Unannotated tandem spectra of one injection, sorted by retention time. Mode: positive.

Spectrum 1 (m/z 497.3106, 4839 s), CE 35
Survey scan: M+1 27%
mz:183.0845 int:79
mz:243.1852 int:105
mz:261.2057 int:190
mz:289.2838 int:74
mz:315.3759 int:97
mz:327.3308 int:83
mz:333.2019 int:93
mz:335.3370 int:1000
mz:351.3788 int:128
mz:369.3109 int:110
mz:377.3913 int:70
mz:387.1938 int:97
mz:405.3433 int:72
mz:425.2301 int:71
mz:443.3853 int:300
mz:461.5053 int:246
mz:478.5144 int:126
mz:479.3383 int:507

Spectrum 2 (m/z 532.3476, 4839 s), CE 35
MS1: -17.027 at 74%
mz:335.2664 int:59
mz:353.3270 int:494
mz:402.7651 int:72
mz:419.5069 int:56
mz:440.1432 int:73
mz:448.5266 int:61
mz:454.3385 int:65
mz:467.3568 int:67
mz:476.2385 int:63
mz:488.9781 int:94
mz:497.2673 int:1000
mz:497.9810 int:84
mz:500.3958 int:90
mz:504.3425 int:57
mz:513.3765 int:109
mz:514.6004 int:746
mz:515.6163 int:63
mz:523.6391 int:101

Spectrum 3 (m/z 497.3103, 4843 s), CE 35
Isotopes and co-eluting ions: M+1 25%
mz:159.0430 int:55
mz:185.1829 int:60
mz:199.0988 int:59
mz:243.2514 int:92
mz:261.1959 int:186
mz:303.3080 int:59
mz:315.3128 int:63
mz:317.3352 int:87
mz:333.3450 int:78
mz:335.3220 int:1000
mz:351.3790 int:194
mz:377.2953 int:67
mz:387.3295 int:74
mz:405.3099 int:62
mz:443.3735 int:287
mz:461.4095 int:250
mz:478.6552 int:301
mz:479.3969 int:456

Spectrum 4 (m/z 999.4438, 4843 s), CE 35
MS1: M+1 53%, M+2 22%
mz:316.3510 int:40
mz:362.0919 int:30
mz:404.2774 int:150
mz:473.3911 int:93
mz:491.3770 int:56
mz:542.3047 int:89
mz:560.4966 int:78
mz:578.1529 int:76
mz:689.3979 int:137
mz:707.1464 int:149
mz:816.4849 int:66
mz:834.5159 int:88
mz:852.5375 int:221
mz:870.2242 int:42
mz:937.6838 int:59
mz:945.5414 int:35
mz:963.5405 int:154
mz:981.4045 int:1000

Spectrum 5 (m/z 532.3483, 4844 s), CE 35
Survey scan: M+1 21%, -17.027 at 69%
mz:308.0765 int:61
mz:317.2245 int:68
mz:353.2969 int:437
mz:366.3759 int:121
mz:403.3426 int:86
mz:429.2823 int:78
mz:443.9808 int:74
mz:447.9980 int:71
mz:461.6824 int:78
mz:470.2740 int:88
mz:474.8659 int:69
mz:485.9604 int:107
mz:488.3888 int:64
mz:497.2708 int:1000
mz:504.6832 int:100
mz:513.5313 int:69
mz:514.3287 int:418
mz:515.2274 int:178

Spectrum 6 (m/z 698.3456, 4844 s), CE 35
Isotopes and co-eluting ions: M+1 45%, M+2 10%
mz:391.3107 int:148
mz:423.3832 int:138
mz:551.4133 int:173
mz:569.3680 int:1000
mz:623.4332 int:210
mz:680.4705 int:83

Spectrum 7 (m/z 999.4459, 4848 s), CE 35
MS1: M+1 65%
mz:344.1861 int:32
mz:404.2947 int:67
mz:473.2997 int:72
mz:491.3657 int:53
mz:542.3918 int:128
mz:560.3239 int:111
mz:578.1000 int:38
mz:594.4259 int:51
mz:689.3937 int:104
mz:707.2948 int:193
mz:816.4725 int:62
mz:834.4440 int:79
mz:852.4764 int:191
mz:870.5746 int:75
mz:919.5541 int:32
mz:937.5750 int:49
mz:963.4166 int:192
mz:981.4276 int:1000

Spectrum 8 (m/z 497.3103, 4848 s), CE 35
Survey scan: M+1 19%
mz:159.1583 int:64
mz:173.0339 int:64
mz:199.1844 int:69
mz:223.1753 int:70
mz:261.1906 int:211
mz:303.3405 int:83
mz:335.3665 int:1000
mz:341.3209 int:68
mz:351.3115 int:242
mz:363.4334 int:71
mz:365.4182 int:65
mz:369.3424 int:154
mz:387.3149 int:92
mz:405.2502 int:76
mz:443.4330 int:281
mz:461.4130 int:310
mz:478.4485 int:288
mz:479.4025 int:596

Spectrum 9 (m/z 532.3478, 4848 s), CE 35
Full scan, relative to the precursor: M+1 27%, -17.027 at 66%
mz:344.0969 int:72
mz:353.2960 int:436
mz:402.9377 int:125
mz:430.3209 int:97
mz:440.3720 int:99
mz:447.2231 int:109
mz:448.1060 int:118
mz:458.3950 int:73
mz:470.4658 int:93
mz:471.5294 int:100
mz:481.9547 int:75
mz:495.9777 int:85
mz:497.3400 int:1000
mz:501.4923 int:80
mz:513.8212 int:282
mz:514.4551 int:479
mz:515.2784 int:103
mz:524.6509 int:68

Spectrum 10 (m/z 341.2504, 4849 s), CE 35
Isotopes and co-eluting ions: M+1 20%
mz:120.9931 int:30
mz:135.1089 int:28
mz:149.0338 int:23
mz:161.1038 int:20
mz:217.1559 int:22
mz:305.3294 int:23
mz:323.2807 int:1000

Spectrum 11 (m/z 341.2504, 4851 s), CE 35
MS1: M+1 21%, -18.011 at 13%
mz:121.0559 int:31
mz:135.0819 int:37
mz:149.0000 int:22
mz:161.0988 int:24
mz:247.2948 int:49
mz:305.1711 int:24
mz:323.2833 int:1000

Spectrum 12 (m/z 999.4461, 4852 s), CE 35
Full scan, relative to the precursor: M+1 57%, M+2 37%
mz:404.2448 int:135
mz:473.3439 int:90
mz:542.4340 int:114
mz:560.3203 int:156
mz:577.7416 int:56
mz:578.3693 int:97
mz:689.1819 int:117
mz:707.3243 int:267
mz:804.2698 int:54
mz:816.5894 int:65
mz:834.6401 int:171
mz:852.4832 int:260
mz:870.3148 int:73
mz:919.6292 int:80
mz:937.6436 int:154
mz:963.4397 int:331
mz:980.8486 int:123
mz:981.5640 int:1000

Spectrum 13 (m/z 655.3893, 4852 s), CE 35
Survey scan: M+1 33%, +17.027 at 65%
mz:324.3514 int:130
mz:426.8657 int:187
mz:435.4276 int:187
mz:475.4464 int:153
mz:501.5257 int:141
mz:541.5523 int:176
mz:549.5462 int:137
mz:552.9985 int:154
mz:609.5508 int:159
mz:611.4064 int:250
mz:612.8679 int:252
mz:619.4160 int:189
mz:622.4904 int:498
mz:624.5887 int:145
mz:636.5610 int:1000
mz:637.4665 int:827
mz:638.5825 int:156
mz:643.1299 int:187

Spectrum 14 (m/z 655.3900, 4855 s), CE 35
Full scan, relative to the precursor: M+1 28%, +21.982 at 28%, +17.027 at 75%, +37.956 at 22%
mz:309.3737 int:86
mz:410.2502 int:101
mz:481.4352 int:103
mz:483.6866 int:108
mz:513.2215 int:103
mz:517.1869 int:122
mz:549.9586 int:87
mz:552.3387 int:97
mz:563.5953 int:95
mz:580.4058 int:108
mz:609.4920 int:121
mz:618.9282 int:92
mz:620.1254 int:93
mz:622.7372 int:214
mz:625.4496 int:103
mz:636.5520 int:1000
mz:637.5968 int:518
mz:638.5325 int:114

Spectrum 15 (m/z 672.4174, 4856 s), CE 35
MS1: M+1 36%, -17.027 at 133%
mz:313.2738 int:174
mz:411.0176 int:188
mz:414.0505 int:208
mz:433.3970 int:173
mz:456.3164 int:216
mz:500.4437 int:174
mz:509.4990 int:189
mz:515.1620 int:179
mz:578.5998 int:168
mz:585.8542 int:195
mz:591.3943 int:339
mz:597.3912 int:200
mz:603.7700 int:189
mz:644.3707 int:207
mz:653.6221 int:1000
mz:654.5672 int:680
mz:657.1613 int:213
mz:662.8425 int:265

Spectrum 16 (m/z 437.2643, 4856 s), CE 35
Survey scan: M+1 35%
mz:208.9541 int:43
mz:308.2729 int:56
mz:387.3084 int:25
mz:388.2848 int:28
mz:391.3837 int:24
mz:392.2564 int:25
mz:405.3578 int:1000
mz:418.3378 int:65
mz:419.3258 int:82
mz:420.3990 int:21

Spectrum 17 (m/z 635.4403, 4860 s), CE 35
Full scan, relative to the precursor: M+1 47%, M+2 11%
mz:409.3600 int:120
mz:585.3989 int:353
mz:602.5564 int:71
mz:603.5178 int:106
mz:617.4113 int:1000

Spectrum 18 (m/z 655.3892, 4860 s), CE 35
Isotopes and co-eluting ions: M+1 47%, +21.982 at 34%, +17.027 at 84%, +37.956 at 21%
mz:339.3779 int:76
mz:366.7881 int:86
mz:392.4851 int:111
mz:395.2765 int:90
mz:428.1460 int:89
mz:438.9277 int:65
mz:487.5122 int:115
mz:490.7072 int:83
mz:523.4472 int:65
mz:552.3764 int:74
mz:561.1148 int:68
mz:591.5276 int:80
mz:613.0717 int:66
mz:618.6094 int:116
mz:636.5947 int:1000
mz:637.5555 int:902
mz:638.6320 int:113
mz:639.9881 int:71

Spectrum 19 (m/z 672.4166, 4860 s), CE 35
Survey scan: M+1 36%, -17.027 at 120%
mz:396.3152 int:265
mz:415.4629 int:128
mz:442.3381 int:180
mz:459.3182 int:133
mz:510.9051 int:175
mz:512.4630 int:140
mz:524.7830 int:121
mz:573.6627 int:123
mz:575.7975 int:156
mz:579.5776 int:153
mz:613.6328 int:202
mz:625.4223 int:130
mz:636.5443 int:228
mz:637.6769 int:130
mz:653.9152 int:653
mz:654.7780 int:1000
mz:655.5732 int:199
mz:663.6196 int:297

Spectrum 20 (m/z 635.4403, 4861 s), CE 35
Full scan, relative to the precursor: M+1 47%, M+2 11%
mz:409.2917 int:104
mz:410.3173 int:34
mz:585.4681 int:300
mz:586.4630 int:130
mz:603.3314 int:134
mz:604.4013 int:36
mz:617.4713 int:1000
mz:618.4274 int:320

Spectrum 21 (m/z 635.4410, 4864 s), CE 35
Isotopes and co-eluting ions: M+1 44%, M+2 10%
mz:409.3588 int:118
mz:585.5214 int:348
mz:602.6005 int:28
mz:603.5010 int:106
mz:617.4209 int:1000

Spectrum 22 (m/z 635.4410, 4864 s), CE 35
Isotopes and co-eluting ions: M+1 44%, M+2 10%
mz:409.3452 int:106
mz:410.2944 int:25
mz:585.4464 int:261
mz:586.4750 int:131
mz:603.3248 int:112
mz:604.4571 int:30
mz:617.4688 int:1000
mz:618.5147 int:345

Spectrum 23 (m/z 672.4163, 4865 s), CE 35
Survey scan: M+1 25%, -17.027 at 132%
mz:256.2968 int:221
mz:386.4307 int:198
mz:412.9845 int:200
mz:515.2333 int:198
mz:525.7654 int:197
mz:539.6911 int:262
mz:553.4882 int:251
mz:568.5063 int:214
mz:578.9968 int:187
mz:585.1557 int:190
mz:596.9787 int:244
mz:625.7016 int:523
mz:635.9363 int:251
mz:650.3672 int:290
mz:653.8155 int:717
mz:654.5685 int:1000
mz:656.9817 int:189
mz:662.9091 int:411

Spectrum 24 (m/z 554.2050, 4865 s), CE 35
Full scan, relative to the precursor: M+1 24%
mz:210.0167 int:88
mz:281.2224 int:81
mz:344.0515 int:831
mz:360.2281 int:575
mz:384.0474 int:92
mz:386.1328 int:898
mz:402.1428 int:1000
mz:428.1307 int:97
mz:433.2289 int:120
mz:448.1391 int:82
mz:490.2276 int:91
mz:493.8172 int:111
mz:494.4227 int:211
mz:508.2780 int:216
mz:510.3753 int:82
mz:512.3718 int:343
mz:535.3376 int:139
mz:536.3359 int:605

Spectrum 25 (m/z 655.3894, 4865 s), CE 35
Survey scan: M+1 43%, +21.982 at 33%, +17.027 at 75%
mz:383.1303 int:183
mz:395.1445 int:245
mz:414.3203 int:164
mz:426.4755 int:173
mz:440.6703 int:233
mz:461.4862 int:158
mz:487.4242 int:175
mz:538.7563 int:189
mz:541.6464 int:150
mz:557.5215 int:203
mz:562.4284 int:161
mz:602.7377 int:189
mz:610.3995 int:183
mz:625.9182 int:207
mz:637.5104 int:1000
mz:638.4750 int:924
mz:639.5374 int:221
mz:641.7737 int:319

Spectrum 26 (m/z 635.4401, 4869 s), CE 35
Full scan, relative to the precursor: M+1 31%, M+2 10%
mz:409.3583 int:103
mz:425.4560 int:23
mz:585.4223 int:324
mz:602.8859 int:51
mz:603.5570 int:62
mz:617.4589 int:1000

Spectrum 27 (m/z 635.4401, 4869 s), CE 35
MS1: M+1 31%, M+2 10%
mz:409.3637 int:82
mz:410.3882 int:27
mz:425.2907 int:32
mz:585.4442 int:264
mz:586.4956 int:99
mz:603.3718 int:102
mz:604.4968 int:31
mz:617.4512 int:1000
mz:618.4769 int:403

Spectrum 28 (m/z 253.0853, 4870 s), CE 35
mz:128.9979 int:82
mz:140.9605 int:45
mz:150.9720 int:1000
mz:152.0599 int:68
mz:161.0763 int:54
mz:167.1052 int:62
mz:182.1734 int:51
mz:191.2037 int:47
mz:195.1286 int:67
mz:197.1962 int:193
mz:207.0764 int:59
mz:211.2009 int:81
mz:217.2782 int:137
mz:225.1757 int:200
mz:234.1609 int:51
mz:235.1089 int:556
mz:236.1584 int:85
mz:238.1717 int:188

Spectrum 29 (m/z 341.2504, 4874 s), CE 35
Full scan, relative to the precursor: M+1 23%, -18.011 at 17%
mz:121.0442 int:36
mz:135.0399 int:44
mz:149.0430 int:22
mz:161.0829 int:21
mz:231.0471 int:23
mz:245.0996 int:23
mz:247.3078 int:51
mz:305.3719 int:21
mz:323.2579 int:1000

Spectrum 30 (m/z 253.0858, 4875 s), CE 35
mz:103.0001 int:43
mz:129.0603 int:104
mz:133.1082 int:40
mz:151.0427 int:1000
mz:151.9012 int:51
mz:161.1533 int:55
mz:167.1591 int:66
mz:179.0024 int:50
mz:193.1663 int:51
mz:195.0795 int:90
mz:197.1472 int:73
mz:207.1095 int:53
mz:211.1769 int:96
mz:217.2030 int:119
mz:224.1843 int:80
mz:225.1726 int:250
mz:235.1624 int:546
mz:238.1511 int:185

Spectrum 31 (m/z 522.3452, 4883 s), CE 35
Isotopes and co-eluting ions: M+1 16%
mz:184.0302 int:1000
mz:185.0896 int:316
mz:186.0907 int:90
mz:503.4599 int:740
mz:504.4568 int:327

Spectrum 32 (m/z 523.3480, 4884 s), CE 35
mz:184.0042 int:1000
mz:185.0809 int:513
mz:186.1324 int:539
mz:187.1403 int:89
mz:213.2128 int:71
mz:349.1892 int:29
mz:423.3974 int:26
mz:432.7643 int:27
mz:433.6997 int:24
mz:465.2457 int:38
mz:479.4190 int:32
mz:484.6893 int:27
mz:504.4942 int:578
mz:505.4073 int:750

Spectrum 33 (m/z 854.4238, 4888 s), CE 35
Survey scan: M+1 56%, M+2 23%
mz:308.2089 int:21
mz:547.4765 int:233
mz:579.4193 int:25
mz:675.4172 int:27
mz:693.5396 int:389
mz:707.4796 int:191
mz:725.4589 int:397
mz:779.4657 int:167
mz:804.6241 int:41
mz:818.4667 int:29
mz:822.5923 int:40
mz:835.9716 int:148
mz:836.6154 int:1000

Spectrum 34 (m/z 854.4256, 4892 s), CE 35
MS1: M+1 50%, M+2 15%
mz:308.1361 int:32
mz:547.3872 int:216
mz:622.3892 int:25
mz:675.4654 int:28
mz:693.4907 int:405
mz:707.4609 int:183
mz:708.5129 int:31
mz:725.4037 int:385
mz:779.5705 int:159
mz:804.3791 int:22
mz:836.5240 int:1000

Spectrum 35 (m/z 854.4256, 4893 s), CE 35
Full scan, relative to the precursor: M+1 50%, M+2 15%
mz:547.4001 int:142
mz:548.4996 int:50
mz:622.3867 int:23
mz:675.5427 int:34
mz:693.5031 int:306
mz:694.5588 int:92
mz:707.4860 int:139
mz:708.4562 int:74
mz:725.3870 int:302
mz:726.3570 int:98
mz:761.5477 int:24
mz:779.5619 int:142
mz:780.5869 int:44
mz:822.4954 int:32
mz:836.4828 int:1000
mz:837.5270 int:281

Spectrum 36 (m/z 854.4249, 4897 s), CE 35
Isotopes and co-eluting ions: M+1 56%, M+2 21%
mz:547.4455 int:273
mz:579.3478 int:21
mz:622.4328 int:27
mz:675.2543 int:36
mz:693.4852 int:521
mz:707.5496 int:262
mz:708.5046 int:26
mz:725.3441 int:359
mz:761.4833 int:30
mz:779.5165 int:168
mz:804.5071 int:28
mz:835.4887 int:26
mz:836.5792 int:1000

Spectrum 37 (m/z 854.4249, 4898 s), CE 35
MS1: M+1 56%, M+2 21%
mz:547.4034 int:197
mz:548.3766 int:79
mz:675.5331 int:31
mz:693.5030 int:353
mz:694.5037 int:212
mz:707.4807 int:158
mz:708.5471 int:124
mz:725.3790 int:401
mz:726.4581 int:224
mz:779.5376 int:117
mz:780.5499 int:92
mz:836.4777 int:1000
mz:837.5121 int:494

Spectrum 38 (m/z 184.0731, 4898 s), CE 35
mz:60.0604 int:130
mz:71.0544 int:22
mz:85.9971 int:1000
mz:124.9230 int:284
mz:165.9310 int:61

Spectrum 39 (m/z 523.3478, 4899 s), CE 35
mz:183.9934 int:792
mz:185.0735 int:445
mz:186.0969 int:539
mz:187.0950 int:84
mz:465.3806 int:31
mz:496.1164 int:24
mz:502.4952 int:21
mz:503.4808 int:89
mz:504.5408 int:535
mz:505.5315 int:1000

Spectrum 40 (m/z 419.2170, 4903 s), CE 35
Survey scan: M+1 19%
mz:190.0500 int:122
mz:203.0468 int:99
mz:208.0713 int:95
mz:234.1258 int:79
mz:245.2361 int:74
mz:272.1532 int:119
mz:273.1277 int:1000
mz:274.2507 int:100
mz:290.2015 int:262
mz:308.3094 int:140
mz:340.3533 int:114
mz:356.2395 int:159
mz:373.3028 int:186
mz:374.2636 int:252
mz:384.3723 int:235
mz:391.3521 int:150
mz:401.2487 int:715
mz:402.3533 int:271

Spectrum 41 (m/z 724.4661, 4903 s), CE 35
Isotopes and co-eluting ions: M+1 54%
mz:253.1954 int:28
mz:403.3105 int:22
mz:479.4965 int:34
mz:481.2601 int:159
mz:482.3060 int:109
mz:483.3281 int:53
mz:498.4377 int:1000

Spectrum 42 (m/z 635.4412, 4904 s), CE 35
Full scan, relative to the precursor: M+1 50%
mz:409.3804 int:94
mz:585.3126 int:238
mz:603.4584 int:33
mz:617.3848 int:1000

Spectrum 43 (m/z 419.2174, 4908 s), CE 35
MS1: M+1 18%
mz:190.1204 int:133
mz:203.1740 int:119
mz:208.0351 int:96
mz:245.1876 int:113
mz:272.2880 int:210
mz:273.1675 int:1000
mz:274.1466 int:94
mz:290.2036 int:233
mz:308.2377 int:117
mz:356.2674 int:109
mz:373.3003 int:189
mz:374.2587 int:288
mz:383.3394 int:114
mz:384.3383 int:242
mz:390.4581 int:85
mz:391.3638 int:192
mz:401.1990 int:769
mz:402.2597 int:260

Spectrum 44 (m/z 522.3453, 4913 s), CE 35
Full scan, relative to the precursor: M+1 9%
mz:184.0458 int:937
mz:185.1125 int:394
mz:186.1061 int:256
mz:502.3922 int:34
mz:503.6616 int:234
mz:504.4730 int:1000

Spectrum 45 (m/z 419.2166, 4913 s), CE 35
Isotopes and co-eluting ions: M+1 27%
mz:190.0639 int:102
mz:203.0908 int:119
mz:208.1226 int:92
mz:233.9861 int:97
mz:245.0875 int:115
mz:272.1842 int:231
mz:273.1654 int:1000
mz:290.3036 int:241
mz:308.2993 int:182
mz:340.2887 int:122
mz:356.2388 int:123
mz:373.2451 int:154
mz:374.2375 int:266
mz:384.2603 int:255
mz:390.1991 int:97
mz:391.2790 int:226
mz:401.2768 int:842
mz:402.2522 int:327

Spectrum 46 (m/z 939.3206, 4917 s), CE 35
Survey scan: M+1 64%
mz:449.2075 int:181
mz:493.3401 int:268
mz:549.2471 int:251
mz:561.5630 int:221
mz:595.3353 int:518
mz:631.5225 int:383
mz:662.2342 int:275
mz:748.9427 int:420
mz:751.3694 int:329
mz:757.5919 int:202
mz:791.7708 int:319
mz:800.3281 int:383
mz:809.3240 int:351
mz:832.4420 int:209
mz:878.6483 int:245
mz:895.4490 int:233
mz:920.5266 int:1000
mz:921.2581 int:835

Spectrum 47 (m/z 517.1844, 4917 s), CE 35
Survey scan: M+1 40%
mz:161.0919 int:76
mz:291.1486 int:371
mz:323.1425 int:1000
mz:457.0992 int:25
mz:498.4922 int:108
mz:499.4479 int:137

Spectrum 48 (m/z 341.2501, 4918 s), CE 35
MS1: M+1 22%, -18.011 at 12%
mz:109.0268 int:23
mz:121.0027 int:35
mz:135.0989 int:41
mz:149.0657 int:26
mz:160.9953 int:21
mz:175.0573 int:21
mz:231.2552 int:21
mz:247.3137 int:53
mz:305.2767 int:30
mz:323.2382 int:1000

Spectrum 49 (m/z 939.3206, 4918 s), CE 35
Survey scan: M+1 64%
mz:395.2427 int:217
mz:445.5228 int:192
mz:558.6080 int:248
mz:597.5414 int:337
mz:613.4271 int:372
mz:619.5273 int:227
mz:632.5605 int:551
mz:635.2831 int:511
mz:665.3688 int:300
mz:700.0509 int:251
mz:858.2299 int:547
mz:864.3834 int:216
mz:865.3865 int:218
mz:879.9618 int:216
mz:891.0045 int:637
mz:909.6629 int:234
mz:911.2845 int:228
mz:921.5554 int:1000

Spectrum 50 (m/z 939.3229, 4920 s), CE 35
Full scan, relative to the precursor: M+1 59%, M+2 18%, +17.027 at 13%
mz:437.3410 int:445
mz:502.2106 int:420
mz:505.2414 int:333
mz:542.1193 int:565
mz:563.1271 int:344
mz:631.7350 int:769
mz:632.7903 int:365
mz:658.0173 int:474
mz:662.3978 int:409
mz:680.0161 int:489
mz:681.3555 int:386
mz:791.7454 int:958
mz:792.5070 int:330
mz:809.5023 int:1000
mz:894.6733 int:716
mz:912.2162 int:747
mz:920.2097 int:624
mz:920.8332 int:614

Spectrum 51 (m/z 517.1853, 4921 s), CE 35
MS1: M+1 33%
mz:161.0310 int:97
mz:291.1151 int:391
mz:323.1432 int:1000
mz:329.2930 int:27
mz:367.3771 int:23
mz:471.3950 int:23
mz:498.4464 int:78
mz:499.3435 int:131

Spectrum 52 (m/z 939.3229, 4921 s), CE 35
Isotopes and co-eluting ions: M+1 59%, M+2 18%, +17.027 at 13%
mz:505.3113 int:381
mz:598.2165 int:666
mz:631.7225 int:341
mz:632.4130 int:955
mz:658.1732 int:231
mz:666.9178 int:571
mz:767.7754 int:336
mz:771.6661 int:241
mz:792.5665 int:567
mz:801.1766 int:458
mz:802.2189 int:319
mz:810.6125 int:606
mz:824.7390 int:238
mz:879.7392 int:406
mz:895.5690 int:482
mz:907.6144 int:343
mz:921.6064 int:1000
mz:922.7269 int:885

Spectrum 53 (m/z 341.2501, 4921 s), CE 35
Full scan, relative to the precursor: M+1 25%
mz:120.9709 int:22
mz:134.9892 int:35
mz:217.1053 int:21
mz:231.1902 int:24
mz:247.3024 int:45
mz:299.1495 int:20
mz:305.2958 int:28
mz:323.2498 int:1000

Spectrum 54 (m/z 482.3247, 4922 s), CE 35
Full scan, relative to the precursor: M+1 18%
mz:184.0118 int:319
mz:464.3716 int:1000

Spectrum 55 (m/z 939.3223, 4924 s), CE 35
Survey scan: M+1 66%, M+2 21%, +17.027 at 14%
mz:542.3130 int:414
mz:560.4434 int:188
mz:592.3442 int:245
mz:631.6778 int:491
mz:632.5869 int:287
mz:662.3615 int:609
mz:680.3639 int:190
mz:752.9238 int:328
mz:774.1565 int:214
mz:791.6908 int:859
mz:799.9394 int:428
mz:809.6572 int:180
mz:824.6650 int:211
mz:876.0464 int:256
mz:895.4372 int:198
mz:920.4743 int:1000
mz:921.5359 int:441
mz:922.6105 int:192

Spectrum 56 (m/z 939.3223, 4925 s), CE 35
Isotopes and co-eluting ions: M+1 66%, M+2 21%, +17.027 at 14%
mz:631.3466 int:265
mz:632.4731 int:542
mz:633.7350 int:244
mz:635.2751 int:267
mz:639.6893 int:275
mz:662.7214 int:741
mz:681.0254 int:234
mz:759.7427 int:283
mz:767.0416 int:338
mz:770.7946 int:305
mz:783.5157 int:558
mz:784.6743 int:220
mz:791.0345 int:314
mz:801.4152 int:621
mz:825.2025 int:249
mz:879.6598 int:286
mz:921.5010 int:1000
mz:922.5991 int:524

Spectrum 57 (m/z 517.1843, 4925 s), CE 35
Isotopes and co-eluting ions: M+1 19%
mz:161.0293 int:76
mz:291.2282 int:287
mz:323.1775 int:1000
mz:329.1850 int:28
mz:433.3217 int:24
mz:485.0078 int:33
mz:498.4510 int:74
mz:499.4498 int:95

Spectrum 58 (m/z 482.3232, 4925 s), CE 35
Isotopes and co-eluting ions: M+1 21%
mz:184.0405 int:383
mz:464.4131 int:1000

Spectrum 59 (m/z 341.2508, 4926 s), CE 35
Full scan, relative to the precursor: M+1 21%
mz:109.0113 int:24
mz:121.1132 int:38
mz:135.0075 int:37
mz:147.0271 int:23
mz:149.1263 int:24
mz:161.0318 int:23
mz:231.2173 int:25
mz:299.2126 int:24
mz:305.2695 int:21
mz:323.2772 int:1000

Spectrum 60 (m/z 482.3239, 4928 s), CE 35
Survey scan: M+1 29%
mz:184.0927 int:320
mz:464.4333 int:1000

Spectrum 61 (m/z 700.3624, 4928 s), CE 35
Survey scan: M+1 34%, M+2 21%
mz:339.2399 int:21
mz:341.4075 int:24
mz:365.3939 int:22
mz:367.3515 int:27
mz:383.4169 int:20
mz:393.3350 int:61
mz:409.3521 int:51
mz:425.3347 int:78
mz:468.5331 int:41
mz:493.4013 int:23
mz:553.4613 int:111
mz:570.9188 int:129
mz:571.5189 int:1000
mz:625.3456 int:252
mz:682.5983 int:47

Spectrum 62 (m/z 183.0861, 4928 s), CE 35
mz:68.9617 int:41
mz:98.9547 int:31
mz:111.0526 int:34
mz:123.0181 int:28
mz:129.0374 int:105
mz:141.9154 int:55
mz:147.0333 int:583
mz:164.9764 int:1000

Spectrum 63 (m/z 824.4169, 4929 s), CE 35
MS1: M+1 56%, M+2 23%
mz:274.2979 int:60
mz:308.2162 int:272
mz:433.2599 int:91
mz:481.5123 int:71
mz:503.5413 int:60
mz:566.5085 int:63
mz:612.5087 int:61
mz:641.4835 int:115
mz:642.2739 int:60
mz:659.3358 int:103
mz:669.6351 int:146
mz:676.7420 int:104
mz:677.3856 int:101
mz:695.3592 int:91
mz:770.6406 int:65
mz:788.4003 int:385
mz:805.8144 int:330
mz:806.4714 int:1000

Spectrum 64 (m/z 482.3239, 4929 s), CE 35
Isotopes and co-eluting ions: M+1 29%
mz:184.0621 int:455
mz:185.1362 int:27
mz:464.4583 int:1000
mz:465.3839 int:558

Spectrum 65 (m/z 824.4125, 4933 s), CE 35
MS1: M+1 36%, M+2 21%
mz:308.1823 int:259
mz:441.8875 int:43
mz:453.4040 int:70
mz:481.7046 int:55
mz:548.5031 int:89
mz:556.1660 int:79
mz:566.4103 int:284
mz:659.3629 int:49
mz:677.6917 int:59
mz:695.4122 int:81
mz:713.5250 int:46
mz:744.4863 int:63
mz:763.8334 int:45
mz:770.6934 int:44
mz:788.0976 int:160
mz:788.7344 int:54
mz:805.4585 int:82
mz:806.3549 int:1000

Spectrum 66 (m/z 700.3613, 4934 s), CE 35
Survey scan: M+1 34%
mz:346.3408 int:23
mz:393.2605 int:90
mz:409.2729 int:55
mz:425.3491 int:45
mz:468.3283 int:67
mz:553.3935 int:145
mz:571.3587 int:1000
mz:625.3760 int:280
mz:681.4868 int:27
mz:682.5297 int:70

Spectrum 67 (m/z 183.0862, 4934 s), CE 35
mz:69.0260 int:32
mz:98.9459 int:28
mz:110.9288 int:40
mz:129.0048 int:101
mz:141.8876 int:54
mz:147.0212 int:615
mz:164.9517 int:1000

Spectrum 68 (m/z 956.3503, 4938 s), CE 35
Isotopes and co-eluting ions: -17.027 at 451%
mz:311.2213 int:144
mz:575.2432 int:122
mz:581.3730 int:145
mz:607.6935 int:126
mz:633.2128 int:162
mz:662.8079 int:116
mz:710.6940 int:110
mz:711.6835 int:125
mz:720.6273 int:117
mz:822.4798 int:162
mz:826.3660 int:205
mz:827.2456 int:118
mz:833.4686 int:118
mz:845.6461 int:162
mz:898.9245 int:202
mz:913.4949 int:112
mz:937.6622 int:1000
mz:938.6791 int:412

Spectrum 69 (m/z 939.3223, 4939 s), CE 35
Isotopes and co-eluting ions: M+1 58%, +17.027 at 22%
mz:434.8094 int:97
mz:469.3591 int:156
mz:598.1974 int:127
mz:631.6828 int:136
mz:633.2167 int:91
mz:633.9324 int:78
mz:682.2578 int:216
mz:793.2626 int:300
mz:794.0007 int:81
mz:801.3875 int:675
mz:802.3503 int:1000
mz:813.4805 int:83
mz:820.6139 int:165
mz:869.5807 int:79
mz:878.5493 int:102
mz:904.7003 int:147
mz:922.4993 int:352
mz:923.4866 int:131

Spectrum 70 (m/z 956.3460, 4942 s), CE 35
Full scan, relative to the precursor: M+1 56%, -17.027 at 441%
mz:465.3538 int:284
mz:481.4980 int:343
mz:608.3379 int:268
mz:629.5994 int:582
mz:630.6931 int:266
mz:671.9426 int:288
mz:723.7236 int:260
mz:741.3715 int:211
mz:759.7266 int:280
mz:808.6190 int:632
mz:836.5986 int:214
mz:893.8006 int:260
mz:896.7518 int:316
mz:912.8026 int:438
mz:924.0358 int:207
mz:937.8647 int:1000
mz:938.7866 int:357
mz:942.5107 int:226

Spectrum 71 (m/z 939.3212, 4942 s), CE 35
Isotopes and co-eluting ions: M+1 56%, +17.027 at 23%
mz:598.3878 int:107
mz:606.4205 int:76
mz:631.4236 int:67
mz:633.5165 int:177
mz:663.3889 int:69
mz:681.4057 int:166
mz:776.7811 int:95
mz:784.6097 int:132
mz:801.3769 int:244
mz:802.3500 int:1000
mz:803.4098 int:256
mz:819.3685 int:166
mz:820.4026 int:250
mz:824.0720 int:89
mz:861.4024 int:78
mz:904.5013 int:164
mz:922.5828 int:249
mz:923.4963 int:105

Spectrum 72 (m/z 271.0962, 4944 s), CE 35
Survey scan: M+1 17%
mz:202.9831 int:1000

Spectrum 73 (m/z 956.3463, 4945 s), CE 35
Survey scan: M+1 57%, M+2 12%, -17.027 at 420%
mz:271.2073 int:184
mz:311.1074 int:190
mz:639.0859 int:170
mz:668.9918 int:195
mz:681.5244 int:194
mz:723.8432 int:165
mz:762.9556 int:168
mz:808.5939 int:396
mz:809.5120 int:370
mz:826.4958 int:237
mz:836.7362 int:163
mz:840.4495 int:179
mz:853.6457 int:253
mz:923.9889 int:173
mz:937.5349 int:1000
mz:938.5519 int:715
mz:940.5644 int:215
mz:947.3491 int:149

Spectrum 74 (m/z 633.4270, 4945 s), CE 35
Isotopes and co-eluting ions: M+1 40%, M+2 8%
mz:349.2532 int:151
mz:412.4596 int:62
mz:421.4158 int:76
mz:426.3773 int:115
mz:447.3466 int:68
mz:459.3734 int:148
mz:476.5273 int:110
mz:485.5339 int:114
mz:499.4718 int:59
mz:538.4897 int:107
mz:556.5010 int:106
mz:573.5508 int:427
mz:579.4945 int:60
mz:580.6537 int:85
mz:597.5308 int:1000
mz:598.5497 int:69
mz:614.6960 int:261
mz:615.5144 int:441

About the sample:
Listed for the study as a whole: Petroselinum crispum, blank sample
Mass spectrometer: LTQ-FT (Thermo Fisher Scientific)
Sample: treatment: cultivation shelf grown; tissue: root; organism: Petroselinum crispum; cultivar: Paramount
Dataset: LC-MS analysis of parsley
